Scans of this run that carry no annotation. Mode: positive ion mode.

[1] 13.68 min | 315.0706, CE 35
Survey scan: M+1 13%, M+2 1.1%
strong (>30%): 153.0198
medium (5-30%): 126.9870 171.0042 297.0107
weak (<5%): 278.9705

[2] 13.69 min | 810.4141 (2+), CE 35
strong (>30%): 680.0605 736.6099
medium (5-30%): 665.9086 666.5406 681.0861 722.6160 737.5162 787.7618 788.4202 801.7678 802.4301 1065.4001 1164.4690 1165.5179 1221.5231 1222.5240
weak (<5%): 793.1621 994.3659

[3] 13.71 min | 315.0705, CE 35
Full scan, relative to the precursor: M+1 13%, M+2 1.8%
strong (>30%): 153.0309
medium (5-30%): 127.0532 171.0381 297.0093
weak (<5%): 278.9255

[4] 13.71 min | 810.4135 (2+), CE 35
strong (>30%): 680.0592 736.4047 737.0509 1164.4607
medium (5-30%): 666.0784 681.0523 722.3458 723.0023 727.6871 788.0140 788.9329 793.5350 801.7388 1065.4316 1066.5271 1165.4897 1221.4419 1222.4839

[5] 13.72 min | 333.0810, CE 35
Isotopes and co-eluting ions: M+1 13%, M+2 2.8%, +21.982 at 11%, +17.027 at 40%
strong (>30%): 315.0136
medium (5-30%): 171.0165
weak (<5%): 296.8246

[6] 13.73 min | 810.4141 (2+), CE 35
strong (>30%): 680.1559 736.3548 737.0290 802.2128
medium (5-30%): 665.9253 666.5734 681.0753 722.3716 723.1379 788.3719 793.6035 801.5703 1065.5265 1066.4990 1164.5171 1165.4642 1221.4761 1222.5336

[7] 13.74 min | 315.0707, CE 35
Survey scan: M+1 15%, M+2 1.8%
strong (>30%): 152.9775
medium (5-30%): 127.0039 170.9983 297.0577
weak (<5%): 153.9532 278.9674

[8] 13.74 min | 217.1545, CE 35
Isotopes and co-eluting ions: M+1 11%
strong (>30%): 72.0634
medium (5-30%): 118.0861 171.0901 199.0580
weak (<5%): 116.0499 117.0357

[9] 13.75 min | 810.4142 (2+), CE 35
strong (>30%): 680.0415 736.3039 736.9170 737.5578 788.3623 1164.5066
medium (5-30%): 666.0453 681.1051 722.6132 727.7601 793.1251 801.7588 994.3994 1065.4872 1066.4373 1165.5599 1221.4843 1222.5247

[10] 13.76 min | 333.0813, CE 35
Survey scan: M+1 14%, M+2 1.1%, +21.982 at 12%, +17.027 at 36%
strong (>30%): 314.9874
weak (<5%): 171.0946

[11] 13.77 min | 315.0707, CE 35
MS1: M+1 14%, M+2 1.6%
strong (>30%): 152.9932
medium (5-30%): 127.0223 171.0110 297.0493
weak (<5%): 154.0486 279.0185

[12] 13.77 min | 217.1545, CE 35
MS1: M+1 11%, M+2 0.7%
strong (>30%): 72.0412
medium (5-30%): 118.0659 171.0881 199.0744
weak (<5%): 73.0180 116.0790 117.1091 198.0788

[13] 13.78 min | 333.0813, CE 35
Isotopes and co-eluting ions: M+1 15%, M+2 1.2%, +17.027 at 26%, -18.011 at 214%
strong (>30%): 315.0040
weak (<5%): 296.8994

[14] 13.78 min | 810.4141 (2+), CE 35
strong (>30%): 680.0865 736.6075
medium (5-30%): 666.1473 680.8896 722.6653 727.9145 737.5712 787.8047 788.6280 793.0927 802.0486 994.3900 1065.3979 1066.4642 1164.3740 1165.5350 1221.5066 1222.4966

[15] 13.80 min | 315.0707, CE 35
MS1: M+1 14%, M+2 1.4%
strong (>30%): 153.0192
medium (5-30%): 170.9962 297.0298
weak (<5%): 127.0059 154.0449 279.1082

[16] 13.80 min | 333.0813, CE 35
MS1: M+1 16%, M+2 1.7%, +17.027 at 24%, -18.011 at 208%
strong (>30%): 314.9348

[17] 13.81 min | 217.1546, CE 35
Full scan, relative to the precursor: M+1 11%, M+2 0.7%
strong (>30%): 72.0658
medium (5-30%): 118.0239 171.1550 199.0774
weak (<5%): 116.0550 117.1281 198.2381

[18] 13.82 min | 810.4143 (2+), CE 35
strong (>30%): 679.8596 680.4835 736.3874 737.0086 801.8006 1164.4468
medium (5-30%): 665.7654 666.4907 722.4111 723.0943 727.9738 788.0646 802.5433 1065.4323 1066.4636 1165.5190 1221.5225 1222.5096

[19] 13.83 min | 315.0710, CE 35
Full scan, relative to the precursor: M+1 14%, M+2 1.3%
strong (>30%): 153.0210
medium (5-30%): 127.0856 171.0680 297.0452
weak (<5%): 153.9786 279.0233

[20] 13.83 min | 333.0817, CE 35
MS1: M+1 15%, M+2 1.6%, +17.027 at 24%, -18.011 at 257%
strong (>30%): 314.9577

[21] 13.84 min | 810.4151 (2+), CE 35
strong (>30%): 680.0810 736.5870
medium (5-30%): 666.1360 681.0582 722.6342 737.5618 787.8349 788.6055 793.2207 801.7535 1065.4883 1164.4838 1165.4609 1221.4478 1222.4873
weak (<5%): 727.7217 794.1078 1066.4590

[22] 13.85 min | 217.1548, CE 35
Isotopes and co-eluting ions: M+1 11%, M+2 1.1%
strong (>30%): 72.0663
medium (5-30%): 117.9977 171.0731 198.9997
weak (<5%): 188.9714

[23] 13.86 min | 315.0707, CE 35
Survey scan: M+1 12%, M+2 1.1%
strong (>30%): 152.9998
medium (5-30%): 127.0273 171.0349 296.9980
weak (<5%): 145.0446 154.0759 278.9271

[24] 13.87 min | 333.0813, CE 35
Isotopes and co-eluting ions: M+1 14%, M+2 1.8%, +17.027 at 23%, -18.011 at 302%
strong (>30%): 315.0198
weak (<5%): 171.1082

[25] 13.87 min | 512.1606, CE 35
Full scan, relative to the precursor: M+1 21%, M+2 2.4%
strong (>30%): 315.0449
medium (5-30%): 332.7474
weak (<5%): 477.1223

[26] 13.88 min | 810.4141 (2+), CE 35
strong (>30%): 666.1227 680.0427 736.3188 736.9691 788.1108 801.7453 1164.5087
medium (5-30%): 680.9022 722.3458 723.0406 793.1857 802.4660 994.4665 1065.4324 1066.4888 1165.4714 1221.5592 1222.6180

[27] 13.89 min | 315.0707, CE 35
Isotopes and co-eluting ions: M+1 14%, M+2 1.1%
strong (>30%): 153.0037
medium (5-30%): 127.1246 171.0232 297.0891
weak (<5%): 145.0933 154.0466 278.9509

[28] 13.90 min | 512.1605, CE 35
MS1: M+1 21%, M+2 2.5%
strong (>30%): 315.0685
medium (5-30%): 332.9913
weak (<5%): 332.2366 477.0966

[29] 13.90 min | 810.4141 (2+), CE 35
strong (>30%): 680.0181 736.3133 737.1046
medium (5-30%): 665.8759 666.5096 681.1113 722.5760 727.6748 788.1071 793.6418 801.4788 802.0870 994.3226 1065.5289 1164.4427 1165.5176 1221.5747 1222.4971

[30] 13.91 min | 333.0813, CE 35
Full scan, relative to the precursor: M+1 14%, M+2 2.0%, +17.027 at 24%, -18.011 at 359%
strong (>30%): 315.1752
medium (5-30%): 171.0412

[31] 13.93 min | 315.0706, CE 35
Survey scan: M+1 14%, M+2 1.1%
strong (>30%): 153.0339
medium (5-30%): 127.0263 171.0484 297.0303
weak (<5%): 145.0774 154.0193

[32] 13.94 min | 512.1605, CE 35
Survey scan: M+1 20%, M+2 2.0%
strong (>30%): 315.0157
medium (5-30%): 332.2395 332.9782 476.8783

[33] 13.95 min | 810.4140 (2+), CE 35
strong (>30%): 680.5343 736.7938 802.3361
medium (5-30%): 666.4600 679.8670 722.9290 737.5328 788.2297 789.1051 793.6503 1065.4841 1066.4473 1164.4652 1165.4736 1166.4978 1222.4951
weak (<5%): 728.1816 801.5615

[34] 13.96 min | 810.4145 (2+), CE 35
strong (>30%): 680.1471 736.6202
medium (5-30%): 666.1415 722.6169 737.5518 787.7798 788.5131 793.2629 801.7798 1065.3883 1164.4575 1165.5281 1221.4956
weak (<5%): 728.1095 994.3840 1066.4481 1166.5679 1222.5055

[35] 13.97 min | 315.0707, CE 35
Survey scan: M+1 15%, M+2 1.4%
strong (>30%): 153.0158
medium (5-30%): 126.9977 171.0057 297.0150
weak (<5%): 144.9512 154.0369 278.9782

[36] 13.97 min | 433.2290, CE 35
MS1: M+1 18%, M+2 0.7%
strong (>30%): 205.1872 310.0269 327.9669 415.1419
medium (5-30%): 183.1117 201.2210 211.0314 229.0241 282.1550 311.0582 329.1035 397.1772 414.4661 416.1684
weak (<5%): 187.1838 228.2555 283.1911

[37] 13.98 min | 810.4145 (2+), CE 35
strong (>30%): 680.4989 736.6839 801.8519
medium (5-30%): 666.4809 679.8762 723.1150 737.5193 787.8986 788.5889 802.5900 1065.4077 1066.4686 1164.4468 1165.4529 1221.4771 1222.5238
weak (<5%): 665.7850 793.5600

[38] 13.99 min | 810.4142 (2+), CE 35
strong (>30%): 680.0689 736.3148 737.1661
medium (5-30%): 666.0828 681.0663 722.4688 723.3777 787.7914 788.4397 793.2224 801.7907 1065.4524 1066.4491 1164.5094 1165.5062 1166.4784 1221.5017 1222.5498

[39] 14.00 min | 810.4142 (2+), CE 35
strong (>30%): 679.7690 680.5287 736.3820 737.0886 801.7849 1164.4408
medium (5-30%): 665.7828 666.5515 722.7075 737.9590 788.0804 793.5515 802.5406 1065.4094 1066.4692 1165.5471 1221.4541 1222.5134

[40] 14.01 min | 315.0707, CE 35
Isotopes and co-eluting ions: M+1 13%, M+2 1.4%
strong (>30%): 153.0279
medium (5-30%): 127.0368 171.0278 297.0255
weak (<5%): 144.9657

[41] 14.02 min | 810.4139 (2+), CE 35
strong (>30%): 680.0924 736.5435
medium (5-30%): 665.8161 666.5170 681.0692 722.6672 737.5479 787.9589 788.7623 793.2551 802.0029 994.4131 1065.3784 1066.3749 1164.4327 1165.4775 1221.5012 1222.4943

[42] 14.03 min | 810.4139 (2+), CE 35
strong (>30%): 679.8615 680.5892 736.3399 737.1547 802.0364
medium (5-30%): 665.8750 666.5807 722.6851 788.0987 793.3290 801.4017 994.4605 1065.4491 1066.4075 1164.4910 1165.5591 1221.4985 1222.6082

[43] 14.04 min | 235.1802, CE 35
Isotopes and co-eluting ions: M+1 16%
strong (>30%): 86.0748 87.0597 166.0600
medium (5-30%): 150.9801

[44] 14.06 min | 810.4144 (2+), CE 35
strong (>30%): 680.0723 736.5765
medium (5-30%): 665.8685 666.5743 681.0394 722.6255 737.5297 787.8903 788.6749 793.7956 801.9131 1065.4076 1066.4081 1164.4738 1165.4832 1221.4706
weak (<5%): 994.4097 1222.5388

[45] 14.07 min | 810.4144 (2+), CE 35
strong (>30%): 680.0975 736.6009
medium (5-30%): 665.8343 666.5699 681.0369 722.5963 737.4927 788.0560 793.1806 801.7878 802.5726 1065.4369 1164.4850 1165.5479 1166.4646 1221.5112 1222.5494
weak (<5%): 1066.5099

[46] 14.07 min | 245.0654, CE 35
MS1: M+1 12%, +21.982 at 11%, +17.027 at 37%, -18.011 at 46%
strong (>30%): 226.9415
medium (5-30%): 139.0524 156.9878 209.0564
weak (<5%): 199.0605

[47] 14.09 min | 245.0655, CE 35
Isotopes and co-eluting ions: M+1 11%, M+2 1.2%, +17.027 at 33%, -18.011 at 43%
strong (>30%): 226.9007
medium (5-30%): 139.0338 156.9902 209.0622

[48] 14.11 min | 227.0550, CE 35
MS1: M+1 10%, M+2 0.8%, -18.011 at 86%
strong (>30%): 139.0120 208.9799
medium (5-30%): 95.0568 120.9977 199.0262
weak (<5%): 181.0053

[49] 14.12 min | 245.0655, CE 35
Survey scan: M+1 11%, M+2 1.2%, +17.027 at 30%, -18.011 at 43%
strong (>30%): 226.9171
medium (5-30%): 139.0600 157.0689 208.9903
weak (<5%): 95.0499 199.0466

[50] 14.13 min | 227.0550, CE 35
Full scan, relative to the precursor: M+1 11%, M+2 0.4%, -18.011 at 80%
strong (>30%): 139.0206 209.0337
medium (5-30%): 95.0644 121.0439 199.0460

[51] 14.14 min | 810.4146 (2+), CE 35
strong (>30%): 679.8085 680.4835 736.3339 737.0286 801.9648 1164.4808
medium (5-30%): 666.1164 722.5405 788.1053 793.1088 794.0167 994.3596 1065.4299 1066.5049 1165.4631 1166.4476 1221.4897 1222.5266

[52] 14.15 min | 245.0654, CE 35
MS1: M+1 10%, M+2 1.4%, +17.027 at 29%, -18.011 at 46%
strong (>30%): 139.0553 226.8929
medium (5-30%): 157.0866 209.1131
weak (<5%): 198.9843

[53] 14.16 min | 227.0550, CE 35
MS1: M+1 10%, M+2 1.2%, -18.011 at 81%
strong (>30%): 138.9979 209.0032
medium (5-30%): 95.0208 121.0133 199.1094
weak (<5%): 181.0418

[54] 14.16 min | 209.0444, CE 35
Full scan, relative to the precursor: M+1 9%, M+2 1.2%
strong (>30%): 121.0158
medium (5-30%): 93.0124 180.9812 191.0208
weak (<5%): 122.0105

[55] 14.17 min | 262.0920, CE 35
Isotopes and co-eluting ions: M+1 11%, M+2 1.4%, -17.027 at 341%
strong (>30%): 244.8314

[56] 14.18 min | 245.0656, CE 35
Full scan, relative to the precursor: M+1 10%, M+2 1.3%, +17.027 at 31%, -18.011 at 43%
strong (>30%): 226.9431
medium (5-30%): 139.0075 156.9730 209.0961
weak (<5%): 199.0404

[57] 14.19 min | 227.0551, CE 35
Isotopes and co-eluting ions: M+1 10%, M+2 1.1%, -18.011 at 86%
strong (>30%): 139.0095 209.0364
medium (5-30%): 95.0885 121.0320 199.1052
weak (<5%): 181.0960

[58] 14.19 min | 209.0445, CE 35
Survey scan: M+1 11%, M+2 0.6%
strong (>30%): 120.9912
medium (5-30%): 93.0125 181.0096 190.9440
weak (<5%): 122.0577

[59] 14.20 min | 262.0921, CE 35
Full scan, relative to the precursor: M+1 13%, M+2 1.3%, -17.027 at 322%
strong (>30%): 244.7933

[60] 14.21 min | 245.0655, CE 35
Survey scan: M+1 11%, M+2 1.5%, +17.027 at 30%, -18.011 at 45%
strong (>30%): 226.8869
medium (5-30%): 138.9945 157.0414 209.0445
weak (<5%): 198.9595

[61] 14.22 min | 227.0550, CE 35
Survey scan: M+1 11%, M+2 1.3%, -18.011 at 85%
strong (>30%): 139.0318 209.0289
medium (5-30%): 95.0721 121.0416 198.9757

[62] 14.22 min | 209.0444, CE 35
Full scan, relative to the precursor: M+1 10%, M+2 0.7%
strong (>30%): 121.0043
medium (5-30%): 93.0380 181.0348 191.0480

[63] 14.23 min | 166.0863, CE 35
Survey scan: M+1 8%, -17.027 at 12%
strong (>30%): 120.0694 148.9740
medium (5-30%): 116.0222

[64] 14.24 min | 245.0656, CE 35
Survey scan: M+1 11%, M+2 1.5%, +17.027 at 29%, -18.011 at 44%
strong (>30%): 139.0603 226.9382
medium (5-30%): 157.0666 209.0437
weak (<5%): 95.0806 199.0708

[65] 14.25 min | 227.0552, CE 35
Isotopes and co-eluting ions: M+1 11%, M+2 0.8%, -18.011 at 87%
strong (>30%): 138.9831 209.0122
medium (5-30%): 95.0422 121.0129 199.0596
weak (<5%): 181.0043 205.1677

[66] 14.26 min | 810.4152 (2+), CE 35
strong (>30%): 680.0471 736.3438 737.0219 802.0432 1164.5001
medium (5-30%): 666.0532 681.0118 722.3435 722.9714 787.8494 788.4589 793.2941 801.4266 1065.4540 1066.4747 1165.4858 1221.4926 1222.6125

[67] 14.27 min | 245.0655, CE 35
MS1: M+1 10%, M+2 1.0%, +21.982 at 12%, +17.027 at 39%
strong (>30%): 226.8986
medium (5-30%): 139.0316 157.0275 208.9992
weak (<5%): 199.0153

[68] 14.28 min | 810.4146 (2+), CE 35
strong (>30%): 679.7850 680.5530 736.3033 736.9218 737.5573 1164.4692
medium (5-30%): 665.8257 666.6004 722.6113 727.6645 787.8965 788.5321 793.6730 801.8474 1065.4867 1165.5818 1221.4807 1222.5297

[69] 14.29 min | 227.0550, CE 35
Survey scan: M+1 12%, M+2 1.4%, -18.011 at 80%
strong (>30%): 139.0833 209.0230
medium (5-30%): 95.1134 121.0360 181.0274 183.0287 199.0468
weak (<5%): 153.0287 191.0662 196.1161 205.0897

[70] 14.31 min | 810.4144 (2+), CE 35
strong (>30%): 680.0574 736.3947 737.0954 1164.4543
medium (5-30%): 666.0912 681.0338 722.3746 723.0984 787.8253 788.5893 793.1973 801.6956 1065.5226 1066.4670 1165.4907 1166.4348 1221.4722 1222.5919

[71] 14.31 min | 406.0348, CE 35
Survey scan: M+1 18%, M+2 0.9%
strong (>30%): 365.0663 382.7934
medium (5-30%): 366.0379
weak (<5%): 383.8573

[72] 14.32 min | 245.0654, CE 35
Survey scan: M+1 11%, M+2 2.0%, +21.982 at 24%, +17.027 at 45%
strong (>30%): 196.0918 226.9555
medium (5-30%): 113.0887 139.0703 153.1190 209.0159 213.0749 228.0501 235.8153
weak (<5%): 157.1313 198.9897 201.0532 217.0027 221.7804

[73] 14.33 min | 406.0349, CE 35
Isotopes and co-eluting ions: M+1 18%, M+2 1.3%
strong (>30%): 365.0609
medium (5-30%): 366.0386 382.2682 382.8886
weak (<5%): 383.8580

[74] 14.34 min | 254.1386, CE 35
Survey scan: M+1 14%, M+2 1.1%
strong (>30%): 195.0174
medium (5-30%): 149.0903 196.0835 212.9955
weak (<5%): 153.1251

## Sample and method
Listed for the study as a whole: Jatropha curcas, blank sample
Instrument: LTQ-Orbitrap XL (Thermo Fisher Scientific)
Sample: tissue: fruit; dev stage: stage 2; isolate: KDRI2022_SE15_JC0002; organism: Jatropha curcas
Project: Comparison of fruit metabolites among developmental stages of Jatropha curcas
